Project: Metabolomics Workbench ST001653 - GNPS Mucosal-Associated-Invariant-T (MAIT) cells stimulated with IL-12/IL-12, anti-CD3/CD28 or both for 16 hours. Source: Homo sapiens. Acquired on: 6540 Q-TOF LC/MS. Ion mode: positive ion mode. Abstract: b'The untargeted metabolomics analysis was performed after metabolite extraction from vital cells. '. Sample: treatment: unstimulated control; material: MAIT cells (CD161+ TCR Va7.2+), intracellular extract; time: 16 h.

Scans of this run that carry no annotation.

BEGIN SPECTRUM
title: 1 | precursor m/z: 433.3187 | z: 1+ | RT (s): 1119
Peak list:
add_peak(62.0458, 2)
add_peak(80.9463, 13)
add_peak(108.0541, 7)
add_peak(111.0807, 17)
add_peak(134.0866, 5)
add_peak(146.9101, 2)
add_peak(150.0610, 11)
add_peak(151.0675, 5)
add_peak(164.1192, 7)
add_peak(191.1768, 8)
add_peak(195.0946, 6)
add_peak(208.2135, 12)
add_peak(208.2464, 3)
add_peak(237.1092, 6)
add_peak(262.1114, 6)
add_peak(263.0959, 8)
add_peak(275.1580, 3)
add_peak(284.9522, 6)
add_peak(311.0683, 8)
add_peak(332.7143, 1)
add_peak(345.1973, 3)
add_peak(357.1654, 5)
add_peak(360.2193, 8)
add_peak(366.2681, 5)
add_peak(367.1065, 2)
add_peak(371.2904, 3)
add_peak(402.2255, 3)
add_peak(417.3573, 8)
add_peak(426.4976, 1)
add_peak(433.3172, 100)
END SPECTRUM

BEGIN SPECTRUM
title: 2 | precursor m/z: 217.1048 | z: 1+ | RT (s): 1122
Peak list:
add_peak(81.0690, 91)
add_peak(81.1088, 4)
add_peak(90.9773, 74)
add_peak(91.0067, 7)
add_peak(109.0739, 73)
add_peak(109.1048, 9)
add_peak(114.9709, 30)
add_peak(115.0003, 4)
add_peak(138.0940, 7)
add_peak(143.0694, 37)
add_peak(177.1534, 88)
add_peak(195.1007, 11)
add_peak(196.0963, 81)
add_peak(196.1571, 7)
add_peak(196.1961, 3)
add_peak(217.1035, 100)
END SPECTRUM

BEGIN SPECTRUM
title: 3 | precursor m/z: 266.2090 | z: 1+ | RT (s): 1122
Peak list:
add_peak(90.9763, 86)
add_peak(93.0671, 45)
add_peak(131.0842, 4)
add_peak(153.1401, 19)
add_peak(164.9260, 50)
add_peak(176.0497, 18)
add_peak(184.8817, 100)
add_peak(184.9366, 5)
add_peak(248.1396, 37)
add_peak(249.1127, 63)
add_peak(249.1574, 5)
END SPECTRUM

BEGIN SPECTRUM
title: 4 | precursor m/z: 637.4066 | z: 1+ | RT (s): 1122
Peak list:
add_peak(161.0989, 5)
add_peak(226.9533, 3)
add_peak(298.8651, 8)
add_peak(300.1987, 2)
add_peak(330.8813, 2)
add_peak(382.9308, 2)
add_peak(404.2095, 2)
add_peak(463.1451, 3)
add_peak(467.3004, 8)
add_peak(469.2068, 100)
add_peak(470.2073, 16)
add_peak(470.7230, 2)
add_peak(471.2115, 6)
add_peak(472.2149, 3)
add_peak(503.7505, 2)
add_peak(524.3903, 2)
add_peak(563.3931, 2)
add_peak(568.1097, 3)
add_peak(575.3110, 3)
add_peak(588.9583, 2)
add_peak(621.4291, 3)
add_peak(637.4086, 74)
END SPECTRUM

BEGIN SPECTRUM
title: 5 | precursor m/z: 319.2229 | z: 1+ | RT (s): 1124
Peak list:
add_peak(64.9766, 61)
add_peak(64.9987, 6)
add_peak(74.0592, 58)
add_peak(74.0835, 4)
add_peak(85.0648, 62)
add_peak(85.0919, 5)
add_peak(85.1070, 4)
add_peak(144.9284, 8)
add_peak(152.1138, 40)
add_peak(179.0925, 13)
add_peak(184.8884, 24)
add_peak(185.8874, 47)
add_peak(201.8845, 22)
add_peak(233.2814, 17)
add_peak(245.7225, 6)
add_peak(267.1684, 12)
add_peak(279.8142, 12)
add_peak(289.2092, 48)
add_peak(289.2554, 7)
add_peak(289.2791, 2)
add_peak(292.2572, 3)
add_peak(301.1896, 20)
add_peak(319.2225, 100)
END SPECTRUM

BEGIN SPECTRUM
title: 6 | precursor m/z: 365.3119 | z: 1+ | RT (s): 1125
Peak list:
add_peak(82.9424, 28)
add_peak(109.0977, 6)
add_peak(121.0621, 15)
add_peak(126.0526, 100)
add_peak(126.0948, 5)
add_peak(155.1557, 7)
add_peak(167.0657, 10)
add_peak(182.0463, 5)
add_peak(185.0583, 7)
add_peak(185.8896, 28)
add_peak(187.2236, 4)
add_peak(189.0411, 10)
add_peak(208.8705, 18)
add_peak(221.1495, 12)
add_peak(228.9760, 6)
add_peak(232.8582, 10)
add_peak(233.0677, 17)
add_peak(237.1130, 14)
add_peak(240.2329, 25)
add_peak(261.1500, 12)
add_peak(262.1815, 6)
add_peak(262.2141, 28)
add_peak(263.2190, 8)
add_peak(271.1302, 28)
add_peak(275.0777, 27)
add_peak(278.0987, 15)
add_peak(307.1812, 8)
add_peak(307.2697, 54)
add_peak(307.3410, 7)
add_peak(308.2726, 29)
add_peak(320.3090, 12)
add_peak(321.1212, 7)
add_peak(326.0670, 18)
add_peak(335.2127, 19)
add_peak(348.2161, 13)
add_peak(365.3141, 68)
END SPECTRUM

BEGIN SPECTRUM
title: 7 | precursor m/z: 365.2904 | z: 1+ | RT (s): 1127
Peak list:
add_peak(79.0910, 5)
add_peak(110.0300, 23)
add_peak(126.0503, 84)
add_peak(126.9590, 38)
add_peak(175.1474, 56)
add_peak(203.0503, 15)
add_peak(215.0733, 41)
add_peak(215.1014, 8)
add_peak(233.0656, 27)
add_peak(236.9730, 23)
add_peak(237.9590, 36)
add_peak(240.2298, 16)
add_peak(241.2343, 100)
add_peak(241.3035, 5)
add_peak(252.1917, 44)
add_peak(252.2225, 7)
add_peak(255.1210, 46)
add_peak(262.2131, 58)
add_peak(263.2133, 56)
add_peak(277.0940, 6)
add_peak(292.2496, 40)
add_peak(299.1649, 12)
add_peak(307.2718, 97)
add_peak(308.2743, 91)
add_peak(317.7727, 5)
add_peak(321.1218, 24)
add_peak(321.1552, 5)
add_peak(326.0275, 35)
add_peak(326.1557, 9)
add_peak(335.2169, 10)
add_peak(336.1639, 11)
END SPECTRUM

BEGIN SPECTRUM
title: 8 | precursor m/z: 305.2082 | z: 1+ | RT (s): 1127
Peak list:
add_peak(90.0169, 8)
add_peak(95.0853, 10)
add_peak(107.0839, 16)
add_peak(145.0406, 7)
add_peak(202.8855, 10)
add_peak(204.0867, 25)
add_peak(229.1182, 5)
add_peak(233.1804, 3)
add_peak(305.2065, 100)
END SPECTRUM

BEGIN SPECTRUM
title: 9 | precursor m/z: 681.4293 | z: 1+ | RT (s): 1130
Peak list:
add_peak(177.0869, 3)
add_peak(227.1214, 3)
add_peak(302.1478, 4)
add_peak(327.9248, 4)
add_peak(352.8943, 6)
add_peak(384.7966, 3)
add_peak(393.3016, 8)
add_peak(412.9139, 5)
add_peak(488.0178, 3)
add_peak(488.1241, 2)
add_peak(494.0593, 3)
add_peak(513.2320, 73)
add_peak(513.6255, 8)
add_peak(513.6602, 6)
add_peak(513.9675, 4)
add_peak(514.0401, 3)
add_peak(514.2341, 26)
add_peak(515.1713, 4)
add_peak(515.2278, 22)
add_peak(515.3430, 2)
add_peak(515.5873, 2)
add_peak(515.6272, 4)
add_peak(516.6141, 3)
add_peak(535.0613, 4)
add_peak(537.8276, 5)
add_peak(537.9787, 10)
add_peak(545.0662, 3)
add_peak(548.0917, 4)
add_peak(556.0466, 6)
add_peak(636.1783, 5)
add_peak(636.6566, 3)
add_peak(651.1145, 3)
add_peak(668.3233, 5)
add_peak(669.7194, 4)
add_peak(672.1639, 5)
add_peak(681.4333, 100)
END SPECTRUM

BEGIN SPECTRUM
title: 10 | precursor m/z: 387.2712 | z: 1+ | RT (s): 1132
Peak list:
add_peak(81.0153, 1)
add_peak(144.9904, 8)
add_peak(145.0399, 1)
add_peak(178.8884, 11)
add_peak(184.8895, 9)
add_peak(214.9189, 6)
add_peak(245.0914, 7)
add_peak(245.1188, 1)
add_peak(252.8744, 4)
add_peak(274.9439, 1)
add_peak(283.2642, 5)
add_peak(312.3251, 4)
add_peak(328.3082, 2)
add_peak(349.1336, 2)
add_peak(353.2223, 4)
add_peak(356.1370, 2)
add_peak(387.2706, 100)
END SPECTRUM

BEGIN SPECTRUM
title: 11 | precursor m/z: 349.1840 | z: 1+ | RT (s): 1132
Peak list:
add_peak(81.0698, 17)
add_peak(81.1150, 1)
add_peak(82.9462, 11)
add_peak(82.9869, 1)
add_peak(90.9752, 12)
add_peak(164.9184, 17)
add_peak(164.9716, 1)
add_peak(213.8337, 1)
add_peak(229.0970, 6)
add_peak(245.0069, 12)
add_peak(245.0433, 1)
add_peak(256.7346, 1)
add_peak(297.7225, 2)
add_peak(299.2796, 4)
add_peak(309.1145, 3)
add_peak(310.2267, 7)
add_peak(349.1817, 100)
END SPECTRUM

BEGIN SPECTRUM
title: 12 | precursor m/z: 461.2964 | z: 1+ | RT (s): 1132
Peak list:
add_peak(90.9766, 40)
add_peak(91.0163, 6)
add_peak(111.0157, 15)
add_peak(126.0515, 21)
add_peak(133.0714, 5)
add_peak(203.1830, 21)
add_peak(230.8528, 24)
add_peak(239.7445, 7)
add_peak(242.8424, 8)
add_peak(260.9954, 14)
add_peak(264.3167, 8)
add_peak(290.2454, 35)
add_peak(290.2797, 7)
add_peak(293.1035, 45)
add_peak(294.1055, 17)
add_peak(324.8937, 23)
add_peak(327.9351, 24)
add_peak(335.3011, 42)
add_peak(361.2308, 30)
add_peak(375.2462, 17)
add_peak(378.1806, 56)
add_peak(378.6754, 60)
add_peak(379.1766, 53)
add_peak(379.3649, 6)
add_peak(389.1838, 25)
add_peak(393.3078, 100)
add_peak(393.9898, 5)
add_peak(394.3075, 10)
add_peak(394.7595, 9)
add_peak(395.3178, 8)
add_peak(411.2484, 27)
add_peak(417.2464, 24)
add_peak(417.2668, 13)
add_peak(429.2985, 21)
END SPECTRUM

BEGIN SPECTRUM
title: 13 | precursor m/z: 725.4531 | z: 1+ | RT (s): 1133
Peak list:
add_peak(158.9692, 13)
add_peak(301.0092, 4)
add_peak(321.2416, 15)
add_peak(335.1769, 3)
add_peak(339.3800, 3)
add_peak(375.1955, 5)
add_peak(387.2123, 7)
add_peak(398.9231, 5)
add_peak(404.9144, 4)
add_peak(405.9527, 4)
add_peak(411.1242, 11)
add_peak(416.7754, 15)
add_peak(416.8624, 14)
add_peak(416.8907, 4)
add_peak(437.2711, 15)
add_peak(509.0604, 3)
add_peak(520.8220, 9)
add_peak(521.0659, 4)
add_peak(530.8922, 6)
add_peak(557.0845, 4)
add_peak(557.2594, 100)
add_peak(557.3445, 3)
add_peak(557.6073, 4)
add_peak(557.6324, 6)
add_peak(557.9359, 7)
add_peak(558.2593, 26)
add_peak(559.2645, 11)
add_peak(627.0859, 2)
add_peak(636.2441, 4)
add_peak(654.3170, 8)
add_peak(658.0948, 11)
add_peak(680.2665, 2)
add_peak(706.3841, 25)
add_peak(706.4592, 3)
add_peak(706.4935, 2)
add_peak(725.4612, 69)
END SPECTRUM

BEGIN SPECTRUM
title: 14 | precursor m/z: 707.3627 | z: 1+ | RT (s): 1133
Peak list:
add_peak(130.0944, 3)
add_peak(185.0785, 10)
add_peak(288.8355, 1)
add_peak(288.9155, 6)
add_peak(323.0956, 1)
add_peak(414.1316, 3)
add_peak(420.0467, 5)
add_peak(428.3109, 9)
add_peak(435.8555, 10)
add_peak(458.4915, 6)
add_peak(506.8292, 10)
add_peak(507.3083, 1)
add_peak(518.5331, 4)
add_peak(560.8587, 9)
add_peak(572.0235, 4)
add_peak(572.7666, 5)
add_peak(596.6758, 3)
add_peak(642.0467, 4)
add_peak(664.2042, 4)
add_peak(665.3981, 1)
add_peak(689.4686, 15)
add_peak(689.5406, 2)
add_peak(700.7183, 6)
add_peak(704.5313, 1)
add_peak(705.2825, 3)
add_peak(707.3613, 100)
END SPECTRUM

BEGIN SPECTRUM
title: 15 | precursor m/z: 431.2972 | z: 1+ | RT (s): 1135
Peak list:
add_peak(90.9774, 26)
add_peak(133.9815, 1)
add_peak(150.9491, 5)
add_peak(156.0711, 1)
add_peak(158.9614, 7)
add_peak(183.0057, 2)
add_peak(226.9533, 7)
add_peak(231.1329, 1)
add_peak(235.0939, 3)
add_peak(291.1342, 1)
add_peak(296.7888, 1)
add_peak(309.2762, 2)
add_peak(334.2906, 4)
add_peak(341.2519, 1)
add_peak(363.1423, 3)
add_peak(365.6760, 2)
add_peak(371.7665, 1)
add_peak(390.0212, 6)
add_peak(431.2971, 100)
END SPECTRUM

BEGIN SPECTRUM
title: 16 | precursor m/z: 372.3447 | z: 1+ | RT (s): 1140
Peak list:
add_peak(85.0634, 4)
add_peak(90.9734, 4)
add_peak(95.0834, 10)
add_peak(107.9690, 6)
add_peak(165.1621, 3)
add_peak(178.9135, 5)
add_peak(212.2068, 2)
add_peak(247.8590, 3)
add_peak(254.8912, 4)
add_peak(257.0997, 2)
add_peak(259.0818, 2)
add_peak(268.2694, 6)
add_peak(268.7515, 2)
add_peak(269.2664, 24)
add_peak(270.2726, 3)
add_peak(283.2631, 100)
add_peak(283.7148, 4)
add_peak(283.7396, 4)
add_peak(284.2657, 48)
add_peak(290.1242, 9)
add_peak(326.2003, 2)
add_peak(372.3482, 14)
END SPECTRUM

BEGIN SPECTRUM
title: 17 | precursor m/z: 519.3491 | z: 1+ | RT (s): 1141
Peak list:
add_peak(186.8847, 3)
add_peak(220.9319, 4)
add_peak(247.3080, 2)
add_peak(257.9319, 1)
add_peak(282.1813, 1)
add_peak(305.2680, 1)
add_peak(324.7850, 2)
add_peak(336.1172, 4)
add_peak(337.1252, 8)
add_peak(341.2798, 1)
add_peak(372.1445, 7)
add_peak(372.1942, 1)
add_peak(400.8571, 1)
add_peak(409.2198, 5)
add_peak(414.7038, 2)
add_peak(451.2168, 1)
add_peak(455.7214, 1)
add_peak(464.8731, 2)
add_peak(475.9499, 2)
add_peak(486.8878, 1)
add_peak(488.0715, 2)
add_peak(497.4385, 1)
add_peak(515.0182, 1)
add_peak(517.7858, 1)
add_peak(519.3505, 100)
END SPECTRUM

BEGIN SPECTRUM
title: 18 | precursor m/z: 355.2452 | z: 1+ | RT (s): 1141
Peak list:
add_peak(71.9135, 1)
add_peak(75.9376, 2)
add_peak(75.9480, 1)
add_peak(88.0739, 13)
add_peak(88.0994, 1)
add_peak(90.9771, 11)
add_peak(106.0859, 24)
add_peak(106.1166, 2)
add_peak(139.0439, 2)
add_peak(158.9648, 3)
add_peak(195.9514, 2)
add_peak(204.8964, 1)
add_peak(216.2306, 6)
add_peak(220.9345, 17)
add_peak(220.9961, 1)
add_peak(253.1743, 9)
add_peak(284.1003, 1)
add_peak(300.1570, 8)
add_peak(312.7843, 1)
add_peak(340.3420, 3)
add_peak(355.2466, 100)
END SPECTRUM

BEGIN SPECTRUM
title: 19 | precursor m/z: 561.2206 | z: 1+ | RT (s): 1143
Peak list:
add_peak(90.9761, 3)
add_peak(127.0753, 28)
add_peak(127.9887, 4)
add_peak(128.0752, 10)
add_peak(143.1069, 5)
add_peak(155.1424, 6)
add_peak(220.9370, 5)
add_peak(230.1139, 5)
add_peak(272.9447, 7)
add_peak(275.1614, 3)
add_peak(283.0049, 2)
add_peak(288.9205, 19)
add_peak(289.0768, 2)
add_peak(325.1632, 2)
add_peak(369.9224, 4)
add_peak(378.8478, 5)
add_peak(459.1823, 3)
add_peak(462.2319, 2)
add_peak(475.1828, 20)
add_peak(476.1801, 3)
add_peak(476.7768, 1)
add_peak(477.1894, 4)
add_peak(514.9653, 4)
add_peak(539.9727, 5)
add_peak(540.2951, 3)
add_peak(553.4844, 3)
add_peak(561.2190, 100)
END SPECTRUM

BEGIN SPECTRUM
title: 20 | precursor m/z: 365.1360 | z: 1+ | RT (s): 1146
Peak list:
add_peak(80.9461, 20)
add_peak(82.9450, 10)
add_peak(82.9592, 2)
add_peak(101.0575, 12)
add_peak(101.1265, 1)
add_peak(108.0427, 15)
add_peak(126.0523, 29)
add_peak(127.1231, 1)
add_peak(140.1626, 1)
add_peak(150.0981, 8)
add_peak(151.8855, 3)
add_peak(157.8952, 5)
add_peak(182.9090, 7)
add_peak(203.0546, 9)
add_peak(229.7769, 2)
add_peak(233.0708, 9)
add_peak(240.2305, 41)
add_peak(240.2943, 3)
add_peak(243.0947, 13)
add_peak(249.1500, 17)
add_peak(249.2257, 1)
add_peak(263.2151, 8)
add_peak(263.8698, 6)
add_peak(279.7615, 4)
add_peak(307.2657, 10)
add_peak(308.2743, 10)
add_peak(317.2076, 15)
add_peak(317.2586, 1)
add_peak(321.1725, 7)
add_peak(321.2843, 3)
add_peak(365.1364, 100)
END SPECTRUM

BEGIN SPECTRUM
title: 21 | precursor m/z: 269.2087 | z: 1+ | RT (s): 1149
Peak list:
add_peak(84.0584, 2)
add_peak(100.9884, 32)
add_peak(101.0395, 1)
add_peak(106.0871, 4)
add_peak(186.8784, 12)
add_peak(210.1865, 11)
add_peak(237.1050, 5)
add_peak(269.2086, 100)
END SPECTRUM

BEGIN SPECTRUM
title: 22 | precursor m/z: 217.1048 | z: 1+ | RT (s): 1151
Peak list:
add_peak(73.0112, 59)
add_peak(73.0360, 4)
add_peak(80.9462, 65)
add_peak(93.0556, 6)
add_peak(116.9831, 20)
add_peak(143.0719, 100)
add_peak(143.1212, 6)
add_peak(163.1487, 69)
add_peak(192.1353, 32)
add_peak(217.1011, 41)
END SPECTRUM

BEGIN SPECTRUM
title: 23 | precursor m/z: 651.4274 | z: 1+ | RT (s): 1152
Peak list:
add_peak(129.9856, 1)
add_peak(161.8819, 1)
add_peak(226.9496, 5)
add_peak(281.9182, 1)
add_peak(299.8261, 1)
add_peak(314.9061, 1)
add_peak(325.1252, 1)
add_peak(361.8070, 1)
add_peak(379.1373, 1)
add_peak(382.8313, 5)
add_peak(383.1353, 1)
add_peak(437.1053, 1)
add_peak(443.2713, 1)
add_peak(449.2205, 3)
add_peak(469.2081, 4)
add_peak(505.0887, 2)
add_peak(516.7246, 1)
add_peak(519.2515, 1)
add_peak(572.2526, 2)
add_peak(576.8052, 1)
add_peak(579.9338, 1)
add_peak(588.4171, 1)
add_peak(611.2451, 2)
add_peak(619.4030, 1)
add_peak(622.3495, 2)
add_peak(648.0455, 1)
add_peak(651.4271, 100)
END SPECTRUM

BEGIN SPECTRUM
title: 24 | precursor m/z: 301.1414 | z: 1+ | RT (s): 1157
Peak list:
add_peak(70.0639, 5)
add_peak(71.0866, 19)
add_peak(80.9480, 40)
add_peak(80.9804, 2)
add_peak(86.9811, 19)
add_peak(89.0596, 13)
add_peak(110.9753, 17)
add_peak(111.0142, 2)
add_peak(116.0511, 8)
add_peak(116.9534, 4)
add_peak(123.0279, 27)
add_peak(148.0615, 7)
add_peak(157.1025, 18)
add_peak(159.1152, 10)
add_peak(212.2350, 10)
add_peak(217.0536, 10)
add_peak(245.0768, 16)
add_peak(245.1126, 3)
add_peak(269.2476, 2)
add_peak(286.2153, 11)
add_peak(301.1405, 100)
END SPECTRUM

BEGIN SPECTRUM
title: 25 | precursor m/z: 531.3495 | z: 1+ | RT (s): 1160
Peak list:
add_peak(60.0812, 5)
add_peak(99.0433, 2)
add_peak(111.1151, 4)
add_peak(158.9568, 1)
add_peak(200.9467, 1)
add_peak(216.1352, 1)
add_peak(223.0916, 1)
add_peak(236.1258, 2)
add_peak(255.1561, 2)
add_peak(267.1746, 2)
add_peak(267.9730, 2)
add_peak(293.1697, 3)
add_peak(301.1382, 1)
add_peak(314.8433, 1)
add_peak(371.2381, 1)
add_peak(377.2278, 2)
add_peak(383.3941, 1)
add_peak(389.2115, 2)
add_peak(420.0561, 2)
add_peak(463.0836, 1)
add_peak(502.1199, 2)
add_peak(510.9550, 3)
add_peak(531.3495, 100)
END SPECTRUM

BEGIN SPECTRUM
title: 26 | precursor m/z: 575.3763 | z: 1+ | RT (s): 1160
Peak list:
add_peak(90.9747, 3)
add_peak(175.9507, 1)
add_peak(207.0938, 1)
add_peak(216.9172, 2)
add_peak(259.1642, 1)
add_peak(301.1392, 3)
add_peak(306.9452, 1)
add_peak(315.1874, 2)
add_peak(315.8443, 1)
add_peak(337.1623, 1)
add_peak(346.9423, 1)
add_peak(352.7542, 2)
add_peak(375.0960, 1)
add_peak(384.8530, 1)
add_peak(401.1298, 1)
add_peak(401.2195, 1)
add_peak(404.2462, 1)
add_peak(464.3538, 1)
add_peak(468.1934, 1)
add_peak(489.3110, 1)
add_peak(497.7357, 1)
add_peak(504.9165, 2)
add_peak(508.7628, 1)
add_peak(527.2363, 1)
add_peak(529.1043, 1)
add_peak(539.7123, 1)
add_peak(554.9774, 4)
add_peak(557.2913, 2)
add_peak(558.7953, 1)
add_peak(559.4023, 2)
add_peak(563.3241, 1)
add_peak(575.3760, 100)
END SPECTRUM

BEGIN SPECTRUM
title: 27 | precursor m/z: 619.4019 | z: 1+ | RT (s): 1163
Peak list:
add_peak(80.9466, 4)
add_peak(123.0396, 3)
add_peak(154.1543, 5)
add_peak(217.1212, 3)
add_peak(232.8948, 1)
add_peak(241.0761, 2)
add_peak(268.2637, 2)
add_peak(281.9282, 1)
add_peak(296.9523, 1)
add_peak(301.1424, 1)
add_peak(307.1449, 2)
add_peak(332.1594, 2)
add_peak(354.8847, 1)
add_peak(363.1793, 1)
add_peak(404.7403, 1)
add_peak(414.8654, 1)
add_peak(417.0237, 1)
add_peak(443.3443, 1)
add_peak(452.7706, 1)
add_peak(464.3008, 1)
add_peak(491.3658, 1)
add_peak(491.9348, 2)
add_peak(544.2169, 1)
add_peak(553.9854, 1)
add_peak(561.3548, 3)
add_peak(564.3068, 1)
add_peak(574.2364, 2)
add_peak(591.8372, 2)
add_peak(597.9946, 3)
add_peak(598.6696, 3)
add_peak(599.6749, 3)
add_peak(619.4001, 100)
END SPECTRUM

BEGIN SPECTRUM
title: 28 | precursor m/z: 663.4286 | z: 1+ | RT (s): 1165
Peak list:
add_peak(123.0391, 2)
add_peak(161.1155, 2)
add_peak(305.1552, 1)
add_peak(385.1764, 2)
add_peak(393.1281, 1)
add_peak(421.2046, 1)
add_peak(449.2551, 1)
add_peak(459.1250, 1)
add_peak(486.7985, 1)
add_peak(529.2709, 1)
add_peak(529.3531, 1)
add_peak(530.7975, 1)
add_peak(550.3768, 1)
add_peak(560.3527, 1)
add_peak(563.5405, 1)
add_peak(565.3911, 1)
add_peak(593.6614, 1)
add_peak(597.6926, 2)
add_peak(606.3751, 2)
add_peak(609.6522, 1)
add_peak(619.2823, 1)
add_peak(624.6923, 1)
add_peak(642.6756, 2)
add_peak(644.3849, 1)
add_peak(648.4177, 1)
add_peak(663.4274, 100)
END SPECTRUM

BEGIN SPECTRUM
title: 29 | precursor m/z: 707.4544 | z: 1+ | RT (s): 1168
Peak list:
add_peak(90.9766, 1)
add_peak(164.0779, 4)
add_peak(184.0690, 1)
add_peak(226.9472, 2)
add_peak(341.0991, 2)
add_peak(345.1865, 1)
add_peak(436.7685, 1)
add_peak(437.1443, 1)
add_peak(438.1809, 1)
add_peak(438.8282, 1)
add_peak(448.8730, 2)
add_peak(462.1325, 2)
add_peak(469.8364, 1)
add_peak(487.8112, 2)
add_peak(504.8385, 3)
add_peak(509.5305, 1)
add_peak(510.8502, 2)
add_peak(557.3480, 4)
add_peak(580.2741, 1)
add_peak(601.9071, 1)
add_peak(603.7935, 1)
add_peak(610.1417, 3)
add_peak(651.1944, 2)
add_peak(653.4482, 3)
add_peak(675.0689, 3)
add_peak(678.3533, 1)
add_peak(679.5327, 1)
add_peak(689.0608, 2)
add_peak(703.5565, 1)
add_peak(707.4539, 100)
END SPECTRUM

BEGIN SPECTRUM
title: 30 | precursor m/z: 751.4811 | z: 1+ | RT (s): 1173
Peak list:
add_peak(158.9635, 2)
add_peak(165.0494, 4)
add_peak(265.9649, 3)
add_peak(288.9155, 2)
add_peak(350.2360, 7)
add_peak(399.8384, 3)
add_peak(411.2047, 2)
add_peak(413.9396, 2)
add_peak(421.1940, 5)
add_peak(425.2133, 2)
add_peak(444.5184, 2)
add_peak(478.8372, 4)
add_peak(487.4645, 1)
add_peak(497.1534, 1)
add_peak(549.8619, 2)
add_peak(554.3853, 6)
add_peak(569.7399, 3)
add_peak(597.3381, 3)
add_peak(618.7556, 4)
add_peak(680.6627, 4)
add_peak(736.3421, 3)
add_peak(751.4793, 100)
END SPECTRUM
